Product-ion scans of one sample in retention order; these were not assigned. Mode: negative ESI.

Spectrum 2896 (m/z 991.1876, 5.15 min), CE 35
952.8591 / 100.0; 806.5451 / 87.5
791.0292 / 97.9; 640.2759 / 82.4
572.2009 / 89.6; 547.4183 / 78.5
512.3159 / 89.2; 498.1390 / 88.5
482.6683 / 84.8; 415.9646 / 82.0
350.4159 / 87.5; 230.2650 / 86.6
223.8484 / 70.6; 213.9177 / 87.9
158.9744 / 76.7; 125.0793 / 55.4
115.9201 / 79.7; 100.9331 / 76.0

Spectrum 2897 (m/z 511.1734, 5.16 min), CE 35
465.1678 / 100.0; 384.1911 / 23.5
375.9051 / 22.0; 333.0718 / 86.5
315.0611 / 48.2; 264.9019 / 21.7
238.9307 / 47.0; 238.8687 / 22.0
228.0146 / 22.9; 225.9995 / 28.8
158.8211 / 22.8; 154.0959 / 20.6
112.9849 / 32.9; 102.9562 / 57.3
87.0492 / 19.5; 86.0776 / 23.0

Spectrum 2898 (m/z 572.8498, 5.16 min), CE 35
332.9393 / 62.3; 319.3238 / 62.5
291.9290 / 58.3; 188.9622 / 48.5
173.1138 / 53.8; 164.9263 / 100.0
143.0593 / 55.6; 105.0164 / 55.1

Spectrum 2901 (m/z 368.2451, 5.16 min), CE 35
324.0918 / 100.0; 298.1915 / 22.1
296.0958 / 52.7; 268.0662 / 39.7
224.0760 / 71.7; 199.0444 / 32.7
160.8579 / 18.0; 114.9508 / 21.6
91.0336 / 17.7; 72.8857 / 26.2

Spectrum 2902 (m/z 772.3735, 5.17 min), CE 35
726.4782 / 69.2; 594.3824 / 100.0
572.9946 / 22.6; 462.2838 / 46.0
300.0515 / 22.3; 246.8969 / 20.4
244.1626 / 20.4; 158.9743 / 70.3
146.1737 / 18.6; 140.1121 / 16.1
115.9198 / 32.4; 114.0667 / 15.5
100.9328 / 65.9; 92.0304 / 9.9
91.1105 / 10.4; 91.0667 / 10.7

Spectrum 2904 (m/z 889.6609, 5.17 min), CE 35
829.6438 / 100.0; 811.6276 / 81.8
689.1272 / 48.6; 561.8826 / 49.3
546.7159 / 49.3; 447.9471 / 50.0
276.2911 / 46.2; 242.0735 / 50.2
226.9285 / 50.4; 195.1912 / 51.9
168.0418 / 63.1; 160.1013 / 42.0
158.9959 / 37.6; 128.8879 / 35.2
108.0912 / 29.5

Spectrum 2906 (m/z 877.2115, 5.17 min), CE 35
672.7443 / 40.5; 593.2517 / 38.3
575.2668 / 50.5; 468.3716 / 32.1
409.6920 / 32.7; 225.0241 / 45.4
224.0271 / 84.7; 223.0267 / 100.0
195.0255 / 30.9; 165.0398 / 69.7
143.0824 / 27.6; 113.9028 / 29.8
106.0549 / 19.6; 92.0520 / 21.2
91.0213 / 50.7

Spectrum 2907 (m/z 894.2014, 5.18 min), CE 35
805.2530 / 86.4; 766.9744 / 97.5
592.4172 / 100.0; 370.4011 / 87.3
363.0000 / 84.5; 323.2439 / 82.9
233.2226 / 73.9; 193.0494 / 74.7
145.0173 / 67.0; 136.0798 / 61.5
120.8894 / 55.6; 112.0356 / 54.0
102.8873 / 47.5; 98.1358 / 47.6

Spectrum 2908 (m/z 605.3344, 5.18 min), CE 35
263.2684 / 12.2; 260.7194 / 13.9
158.9745 / 88.4; 115.9201 / 23.4
112.9851 / 26.9; 110.9738 / 12.4
100.9330 / 100.0; 97.9463 / 12.2

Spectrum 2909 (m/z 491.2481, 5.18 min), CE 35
445.3525 / 24.0; 338.7531 / 10.6
331.2660 / 29.4; 182.0571 / 9.4
158.9745 / 92.1; 115.9200 / 50.2
100.9330 / 100.0; 96.9270 / 9.1
76.9944 / 8.4

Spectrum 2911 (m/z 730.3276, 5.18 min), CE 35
684.4366 / 100.0; 674.3804 / 23.7
594.3838 / 37.2; 552.3376 / 63.2
495.0931 / 26.7; 462.2874 / 96.1
398.8908 / 22.8; 236.9326 / 22.7
175.8684 / 29.4; 158.9752 / 50.9
115.9205 / 47.9; 100.9334 / 38.5

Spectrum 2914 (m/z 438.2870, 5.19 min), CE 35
279.2234 / 15.3; 236.4945 / 13.5
173.4120 / 26.4; 173.4028 / 100.0
135.5359 / 13.9; 98.5849 / 13.7
81.2894 / 12.6; 74.7441 / 13.8
73.0067 / 16.2; 72.5391 / 15.8
65.6227 / 13.5; 65.2240 / 12.6

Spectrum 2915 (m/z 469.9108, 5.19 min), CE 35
390.6760 / 13.9; 340.9229 / 13.1
208.4649 / 12.3; 201.4539 / 13.0
173.4050 / 100.0; 147.3277 / 20.0
147.3192 / 35.6; 147.3087 / 52.7
147.2996 / 16.8; 147.2905 / 17.8
147.2828 / 16.2; 146.7124 / 13.6
129.9750 / 39.1; 98.7553 / 11.6
84.8178 / 12.4; 73.8348 / 12.8

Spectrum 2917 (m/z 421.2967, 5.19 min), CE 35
388.9930 / 34.8; 357.2811 / 61.3
258.9056 / 32.1; 178.9833 / 32.9
155.0152 / 29.3; 148.9560 / 50.3
89.0237 / 100.0; 77.8956 / 30.1
68.9759 / 33.5

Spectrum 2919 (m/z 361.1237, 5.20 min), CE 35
207.0962 / 10.0; 127.9803 / 10.4
64.0624 / 10.4; 61.9878 / 100.0

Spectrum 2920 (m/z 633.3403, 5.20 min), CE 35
542.4363 / 79.4; 476.0911 / 89.0
436.2327 / 99.6; 368.3309 / 98.0
349.2566 / 94.9; 261.2586 / 100.0
141.8233 / 82.9

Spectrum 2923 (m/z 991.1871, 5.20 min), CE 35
748.4134 / 74.6; 493.7342 / 67.3
486.2463 / 79.8; 345.9393 / 69.7
305.1068 / 61.0; 230.1573 / 77.2
158.9745 / 100.0; 129.1255 / 43.9
126.9347 / 52.1; 122.1138 / 40.6
119.9851 / 38.1; 115.9200 / 78.0
111.9378 / 37.6; 102.9518 / 39.6
100.9329 / 98.8

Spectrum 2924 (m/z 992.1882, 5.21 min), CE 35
972.2129 / 100.0; 652.5410 / 97.3
437.1246 / 85.3; 333.9819 / 72.4
299.0660 / 68.1; 273.0013 / 90.9
153.2008 / 58.3; 146.9572 / 57.8
145.9770 / 56.9; 115.9198 / 90.5
110.0083 / 46.4; 100.9328 / 62.7

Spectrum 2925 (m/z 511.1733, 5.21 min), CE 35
470.1416 / 35.3; 466.4242 / 35.2
465.1691 / 90.8; 442.8195 / 38.2
440.4023 / 38.5; 333.0721 / 100.0
315.0609 / 71.4; 306.9176 / 35.4
260.8822 / 44.0; 222.1218 / 32.6
139.0279 / 35.9; 114.9132 / 32.1
112.9849 / 66.7; 107.0573 / 30.5
102.9562 / 76.9; 101.9497 / 28.7
97.9154 / 32.6

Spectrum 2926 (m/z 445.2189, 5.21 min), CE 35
240.9265 / 5.8; 219.1309 / 5.5
216.0119 / 5.1; 112.9848 / 100.0
93.8954 / 6.0; 78.1082 / 5.4
72.0489 / 5.1; 68.9951 / 30.5

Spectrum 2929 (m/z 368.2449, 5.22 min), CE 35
324.0918 / 100.0; 304.2159 / 17.4
296.0968 / 52.3; 268.2595 / 18.1
268.0650 / 22.6; 224.0761 / 73.3
203.0551 / 16.8; 199.0443 / 23.8
194.7910 / 14.8; 173.1097 / 15.1
171.0280 / 14.6

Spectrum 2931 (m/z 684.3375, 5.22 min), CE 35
638.4199 / 82.2; 506.3201 / 70.9
449.0051 / 50.1; 317.7198 / 42.0
112.9848 / 100.0; 85.8687 / 40.5

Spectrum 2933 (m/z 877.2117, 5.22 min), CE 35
799.2053 / 33.7; 679.1055 / 33.1
457.8174 / 37.5; 299.6741 / 31.8
287.1122 / 30.5; 239.0580 / 36.6
225.0233 / 47.0; 223.0274 / 100.0
186.8266 / 29.4; 165.0397 / 64.8
140.8210 / 22.2; 140.0888 / 22.8
131.9659 / 20.6; 131.9391 / 20.9
130.0371 / 22.9; 110.0493 / 20.1
104.9139 / 21.4; 91.0213 / 40.9

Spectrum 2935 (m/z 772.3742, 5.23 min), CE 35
726.4790 / 100.0; 594.3809 / 69.9
462.2836 / 44.1; 419.4439 / 27.3
231.2409 / 26.0; 202.9558 / 27.3
186.9572 / 28.7; 158.9744 / 92.0
140.8966 / 21.4; 115.9202 / 32.7
115.1461 / 20.1; 112.0293 / 17.4
103.9262 / 17.0; 100.9329 / 69.6
97.1106 / 16.4

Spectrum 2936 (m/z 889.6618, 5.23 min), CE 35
829.6427 / 94.0; 811.6268 / 100.0
367.6952 / 79.9; 299.7653 / 68.6
289.0688 / 59.3; 240.9575 / 63.0
201.1761 / 57.9; 155.8402 / 67.4
146.0239 / 52.3; 120.1024 / 44.1
109.1005 / 47.7

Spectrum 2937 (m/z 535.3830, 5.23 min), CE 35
503.2721 / 58.3; 401.7586 / 47.2
384.3022 / 47.6; 379.4047 / 68.9
89.0239 / 100.0

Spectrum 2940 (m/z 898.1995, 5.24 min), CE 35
832.0113 / 100.0; 444.9454 / 86.1
412.6773 / 81.9; 346.0911 / 91.7
308.6758 / 90.6; 306.9461 / 87.9
267.2766 / 82.6; 259.9913 / 81.4
190.7855 / 86.7; 173.0079 / 77.7
154.1532 / 69.3; 135.8301 / 58.2
130.9050 / 58.6; 94.0500 / 45.7

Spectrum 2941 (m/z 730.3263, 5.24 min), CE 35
684.4356 / 99.2; 594.3871 / 61.0
552.3385 / 60.7; 462.2877 / 100.0
413.1518 / 19.9; 359.0253 / 17.0
165.9565 / 16.9; 159.9198 / 15.1
158.9756 / 42.5; 152.1952 / 16.6
115.9204 / 22.8; 114.8636 / 15.3
100.9335 / 30.7

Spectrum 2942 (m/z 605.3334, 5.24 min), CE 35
558.2461 / 15.0; 323.8095 / 17.4
271.8157 / 16.5; 249.8651 / 14.0
158.9746 / 100.0; 129.8868 / 12.6
115.9200 / 77.8; 107.9844 / 14.9
100.9330 / 96.6; 81.1076 / 14.2

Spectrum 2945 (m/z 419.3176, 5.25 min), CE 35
357.2811 / 43.6; 209.7815 / 22.1
148.9560 / 58.6; 124.8674 / 24.1
92.8948 / 20.4; 89.0238 / 100.0

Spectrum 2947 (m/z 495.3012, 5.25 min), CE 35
459.3245 / 100.0; 440.2147 / 16.7
416.8146 / 12.3; 316.0517 / 16.1
156.8341 / 12.8; 156.0482 / 12.7
104.0002 / 13.5; 94.8551 / 12.7
82.1128 / 13.6

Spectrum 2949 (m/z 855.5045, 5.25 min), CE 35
853.8479 / 43.9; 807.4419 / 41.9
765.7219 / 44.5; 659.5089 / 53.6
394.3493 / 44.2; 381.3347 / 48.8
320.9118 / 39.5; 215.1975 / 40.8
212.0149 / 41.0; 116.0756 / 32.5
113.9353 / 25.0; 112.9849 / 100.0
104.0660 / 24.7; 95.0686 / 22.4

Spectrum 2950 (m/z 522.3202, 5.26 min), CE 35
475.1834 / 78.8; 300.8800 / 86.7
181.2154 / 80.7; 150.8615 / 77.0
112.9851 / 100.0; 70.9635 / 70.8

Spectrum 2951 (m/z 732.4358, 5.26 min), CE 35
686.4335 / 100.0; 554.3344 / 90.7
462.2842 / 56.7; 457.2797 / 46.9
453.0820 / 49.6; 393.1811 / 55.9
263.1720 / 48.0; 198.1531 / 44.8
165.8535 / 40.6; 162.0560 / 37.2
152.1022 / 35.4; 86.9901 / 24.3

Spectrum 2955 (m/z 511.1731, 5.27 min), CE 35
465.1684 / 73.8; 361.7369 / 19.3
352.1302 / 17.0; 333.0715 / 100.0
315.0602 / 29.1; 278.3133 / 23.8
275.9189 / 18.2; 260.3071 / 18.1
238.9301 / 40.3; 231.2641 / 19.6
117.0533 / 20.1; 112.9853 / 20.3
102.9562 / 60.4

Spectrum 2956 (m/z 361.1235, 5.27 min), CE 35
318.9028 / 9.0; 305.0127 / 7.2
280.2840 / 6.6; 248.0768 / 7.1
139.1530 / 7.0; 112.9481 / 6.2
103.0616 / 7.5; 99.0510 / 7.2
61.9878 / 100.0

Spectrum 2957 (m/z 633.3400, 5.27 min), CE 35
523.9907 / 85.3; 520.3978 / 89.0
415.3936 / 85.7; 405.3035 / 95.0
309.0614 / 91.5; 106.8868 / 100.0
97.0484 / 81.9

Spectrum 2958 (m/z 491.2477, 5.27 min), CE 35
447.5366 / 9.3; 445.3515 / 33.0
358.0344 / 11.0; 344.9461 / 10.7
331.2657 / 34.3; 174.8679 / 9.5
158.9747 / 76.7; 115.9199 / 37.6
100.9330 / 100.0

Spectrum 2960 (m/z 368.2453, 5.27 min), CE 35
334.9829 / 13.2; 324.0916 / 100.0
296.0964 / 45.6; 266.0498 / 15.4
224.0760 / 38.9; 199.0442 / 15.9
156.9972 / 14.0; 132.9234 / 11.7
106.1026 / 11.8

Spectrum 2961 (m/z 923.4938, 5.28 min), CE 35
624.0389 / 95.0; 357.1343 / 75.6
264.7835 / 82.7; 244.8320 / 72.6
224.1901 / 69.4; 191.8197 / 64.6
182.2272 / 64.2; 154.0990 / 64.7
119.9528 / 52.6; 112.9851 / 100.0
104.0341 / 41.5; 94.8852 / 40.4

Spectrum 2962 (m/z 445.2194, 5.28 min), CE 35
218.7683 / 5.4; 112.9848 / 100.0
104.9534 / 9.1; 68.9952 / 38.5

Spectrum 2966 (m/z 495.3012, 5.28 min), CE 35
459.3253 / 100.0; 391.2325 / 52.2
361.0783 / 29.0; 137.8386 / 28.0
86.9543 / 29.3

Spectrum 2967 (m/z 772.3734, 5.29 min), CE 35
726.4770 / 49.3; 594.3812 / 100.0
589.3824 / 19.0; 462.2836 / 68.9
267.8663 / 17.5; 251.7508 / 20.2
213.8265 / 17.6; 163.0183 / 14.9
159.9076 / 13.9; 158.9745 / 44.1
134.0213 / 13.6; 115.9200 / 21.5
104.9195 / 10.9; 100.9329 / 36.2
97.8555 / 10.7

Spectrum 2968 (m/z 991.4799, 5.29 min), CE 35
628.3347 / 49.6; 558.9432 / 53.2
509.0987 / 57.6; 428.8106 / 54.0
411.1372 / 50.2; 275.0203 / 46.8
218.9405 / 44.9; 198.1872 / 40.3
189.2313 / 44.9; 166.8994 / 40.3
120.8674 / 30.1; 112.9848 / 100.0

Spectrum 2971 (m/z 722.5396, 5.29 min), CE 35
662.5251 / 100.0; 661.5251 / 14.8
598.9026 / 9.9; 590.3842 / 9.9
581.0452 / 9.1; 553.6579 / 8.6
514.0671 / 10.6; 502.5639 / 10.6
197.9698 / 9.0; 131.9609 / 9.0
126.8531 / 10.0

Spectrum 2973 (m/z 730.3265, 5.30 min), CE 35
720.7330 / 17.9; 684.4352 / 100.0
667.3357 / 20.2; 594.3867 / 61.7
587.6980 / 18.1; 552.3392 / 80.2
462.2878 / 89.5; 419.9051 / 16.4
375.2375 / 25.6; 301.0394 / 18.0
207.1349 / 15.3; 158.9754 / 28.3
141.9319 / 16.8; 115.9206 / 22.9
100.9334 / 40.0; 95.0458 / 15.2
85.9392 / 15.7

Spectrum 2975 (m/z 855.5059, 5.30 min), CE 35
719.3730 / 18.6; 659.5114 / 36.6
406.4696 / 15.8; 301.7097 / 16.1
202.0078 / 14.8; 180.9719 / 25.4
173.8740 / 13.9; 170.2094 / 14.0
168.9982 / 13.0; 112.9848 / 100.0
109.8809 / 9.7; 104.0542 / 8.9
103.0192 / 9.2; 102.8651 / 10.3

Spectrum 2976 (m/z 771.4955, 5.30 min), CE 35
678.0830 / 63.8; 404.4920 / 68.5
220.7505 / 54.9; 175.1413 / 56.7
155.9964 / 54.9; 150.1062 / 49.5
115.9282 / 51.5; 103.9264 / 38.9
96.9594 / 100.0; 94.9767 / 38.2

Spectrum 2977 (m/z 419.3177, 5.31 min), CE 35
375.2739 / 36.7; 357.2820 / 36.6
259.0266 / 23.7; 148.9557 / 29.9
148.0916 / 24.5; 89.0238 / 100.0

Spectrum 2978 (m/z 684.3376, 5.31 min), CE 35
529.7253 / 31.9; 506.3206 / 100.0
505.3174 / 61.2; 375.1474 / 33.9
201.7768 / 26.4; 173.1750 / 46.1
112.9847 / 90.3; 107.8754 / 23.9
107.0043 / 28.3

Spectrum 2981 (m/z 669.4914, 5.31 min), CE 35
435.7714 / 100.0; 402.0622 / 84.1
147.1630 / 80.7; 93.1121 / 73.9

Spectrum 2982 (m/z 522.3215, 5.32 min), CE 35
482.3306 / 100.0; 456.4825 / 81.8
353.2461 / 81.2; 304.0233 / 78.9
160.1620 / 93.4; 114.0575 / 89.0
98.1340 / 84.3

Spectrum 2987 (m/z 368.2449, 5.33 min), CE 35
324.0916 / 100.0; 321.0697 / 13.1
297.0744 / 12.3; 296.0967 / 46.1
268.0656 / 28.8; 261.1755 / 13.0
224.0759 / 61.0; 204.1553 / 11.9
199.0440 / 28.8; 183.0494 / 29.0
117.9586 / 13.3

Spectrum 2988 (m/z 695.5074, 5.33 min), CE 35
690.5475 / 93.9; 549.1882 / 100.0
263.1329 / 91.7; 146.1869 / 96.2

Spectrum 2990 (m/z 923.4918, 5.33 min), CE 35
895.9189 / 56.1; 835.0913 / 54.9
776.0958 / 54.3; 559.5654 / 52.0
546.1195 / 57.5; 293.3326 / 54.8
279.1366 / 47.9; 248.9590 / 68.7
242.9377 / 46.7; 206.9545 / 51.6
196.1089 / 53.5; 143.9851 / 36.7
134.9559 / 38.1; 126.9505 / 34.5
117.9583 / 31.4; 112.9850 / 100.0
97.1258 / 28.9

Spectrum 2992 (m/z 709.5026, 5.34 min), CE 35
659.5156 / 100.0; 543.0874 / 14.9
539.6912 / 14.5; 478.0887 / 12.3
342.9568 / 11.8; 205.1298 / 11.9
168.0432 / 30.2; 152.9186 / 13.0
118.9686 / 13.2; 112.9854 / 17.8

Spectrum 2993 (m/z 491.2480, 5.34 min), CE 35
445.3521 / 34.6; 331.2659 / 23.4
322.7637 / 9.8; 184.2314 / 11.1
158.9746 / 77.2; 125.8932 / 10.0
125.0150 / 10.2; 115.9200 / 39.6
107.1037 / 13.5; 100.9330 / 100.0

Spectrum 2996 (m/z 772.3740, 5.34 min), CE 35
726.4769 / 47.3; 594.3794 / 82.9
462.2845 / 83.1; 452.7773 / 26.7
206.1873 / 22.7; 158.9745 / 100.0
157.1202 / 23.2; 115.9199 / 38.1
100.9328 / 73.4; 96.9593 / 22.3
92.8641 / 14.8

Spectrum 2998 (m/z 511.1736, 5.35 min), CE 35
465.1680 / 90.4; 333.0713 / 100.0
278.8561 / 22.4; 238.9304 / 29.7
112.9852 / 27.7; 102.9561 / 77.8
98.9893 / 21.7; 72.9964 / 22.0

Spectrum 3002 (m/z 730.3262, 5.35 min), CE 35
698.7656 / 15.4; 684.4354 / 85.7
594.3861 / 49.9; 581.0366 / 13.8
552.3393 / 65.4; 541.6656 / 13.5
517.7115 / 13.7; 478.9090 / 13.3
462.2882 / 100.0; 425.1808 / 13.6
397.4034 / 13.9; 375.2381 / 16.9
238.1081 / 13.9; 234.1999 / 15.6
198.9326 / 12.7; 158.9758 / 38.0
115.9207 / 17.9; 100.9337 / 42.7

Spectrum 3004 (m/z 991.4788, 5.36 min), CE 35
634.5032 / 91.7; 625.8633 / 100.0
483.7217 / 75.9; 182.8387 / 78.1
177.8781 / 81.1; 160.0698 / 73.1
123.8465 / 62.5; 123.0712 / 67.7
112.9848 / 68.9; 109.9272 / 47.3
108.9033 / 62.9; 108.8989 / 49.4
108.8592 / 58.8

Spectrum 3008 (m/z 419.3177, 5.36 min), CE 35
396.8997 / 32.6; 357.2805 / 75.5
341.0823 / 29.3; 148.9558 / 48.5
89.0238 / 100.0

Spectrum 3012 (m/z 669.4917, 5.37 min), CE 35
472.0250 / 100.0; 353.8539 / 86.0
261.1525 / 94.2; 188.9761 / 89.1
153.0486 / 75.0

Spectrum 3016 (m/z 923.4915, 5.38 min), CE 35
790.4838 / 89.3; 642.3981 / 100.0
481.2128 / 87.8; 425.9052 / 82.9
413.6989 / 83.9; 396.3780 / 87.8
261.7265 / 77.8; 226.1020 / 70.8
182.8184 / 80.4; 112.9850 / 79.9
102.0130 / 44.0

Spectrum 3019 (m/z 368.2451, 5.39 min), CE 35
353.8107 / 10.2; 340.1415 / 11.1
324.0915 / 100.0; 296.0964 / 39.0
266.0139 / 10.9; 224.0758 / 60.2
199.0444 / 33.5; 183.0498 / 19.2
131.1692 / 13.4; 98.9983 / 11.0
68.0094 / 11.1

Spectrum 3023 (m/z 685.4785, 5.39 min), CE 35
639.4210 / 43.3; 629.8197 / 39.9
507.3167 / 52.2; 294.8164 / 37.0
283.2523 / 35.1; 189.9378 / 36.4
112.9850 / 100.0; 104.8635 / 34.4

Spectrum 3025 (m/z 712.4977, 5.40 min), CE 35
331.0928 / 100.0; 252.7655 / 84.9
191.2176 / 89.4; 176.0310 / 88.3
167.0085 / 87.0; 99.1272 / 93.9
90.1226 / 93.8

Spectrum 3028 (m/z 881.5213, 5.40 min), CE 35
692.3942 / 32.4; 685.5277 / 34.5
391.6974 / 32.5; 368.3320 / 37.4
139.9645 / 24.2; 133.0517 / 20.9
120.9833 / 23.7; 115.8880 / 22.5
112.9848 / 100.0

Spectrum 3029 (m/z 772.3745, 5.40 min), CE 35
726.4777 / 70.4; 618.1181 / 18.2
594.3802 / 100.0; 462.2841 / 52.1
206.0315 / 15.9; 158.9746 / 71.8
125.0842 / 12.9; 124.8456 / 13.0
115.9199 / 31.4; 100.9329 / 48.8
87.8818 / 8.1

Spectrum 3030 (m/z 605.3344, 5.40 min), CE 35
506.1822 / 10.5; 488.1160 / 12.1
422.3894 / 11.2; 250.8145 / 10.9
158.9744 / 100.0; 115.9199 / 45.0
100.9329 / 70.8

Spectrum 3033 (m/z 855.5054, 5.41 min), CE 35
481.9951 / 94.5; 408.8034 / 98.4
363.2316 / 100.0; 239.1821 / 86.1
191.7721 / 86.9; 191.2032 / 87.1
157.1465 / 75.6; 149.1946 / 75.4

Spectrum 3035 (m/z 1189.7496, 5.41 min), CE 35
1189.7483 / 100.0; 1037.5574 / 37.0
1024.9875 / 29.7; 967.5872 / 75.6
913.5840 / 67.1; 887.4153 / 28.9
621.6403 / 27.9; 618.5712 / 35.4
521.7950 / 28.9; 405.9021 / 26.2
250.7319 / 29.0; 221.1534 / 69.6
203.2335 / 21.6; 158.9955 / 24.4
121.0693 / 17.5

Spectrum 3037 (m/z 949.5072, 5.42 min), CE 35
919.8137 / 62.7; 874.8891 / 69.9
620.3459 / 61.0; 439.2859 / 60.4
383.1362 / 57.3; 372.7538 / 56.7
265.7288 / 61.5; 228.0724 / 52.7
194.0412 / 45.7; 177.9839 / 48.5
148.1695 / 48.8; 142.0486 / 38.2
112.9849 / 100.0

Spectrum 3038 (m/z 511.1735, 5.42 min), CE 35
475.9626 / 15.3; 465.1685 / 59.0
442.0227 / 16.6; 399.8388 / 14.4
333.0717 / 100.0; 315.0611 / 36.5
264.7967 / 17.3; 238.9304 / 32.9
225.9988 / 15.2; 214.8294 / 15.8
139.0846 / 17.7; 112.9849 / 20.2
102.9561 / 48.7

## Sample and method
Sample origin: Homo sapiens
Mass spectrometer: Obitrap ID-X Tribrid
Time: 2-10 days (fresh, pre-placement)
Clinical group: deceased body donor
Material: tibial bone
Method: HILIC, negative ESI, metabolomics
Decomposition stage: Fresh
Project: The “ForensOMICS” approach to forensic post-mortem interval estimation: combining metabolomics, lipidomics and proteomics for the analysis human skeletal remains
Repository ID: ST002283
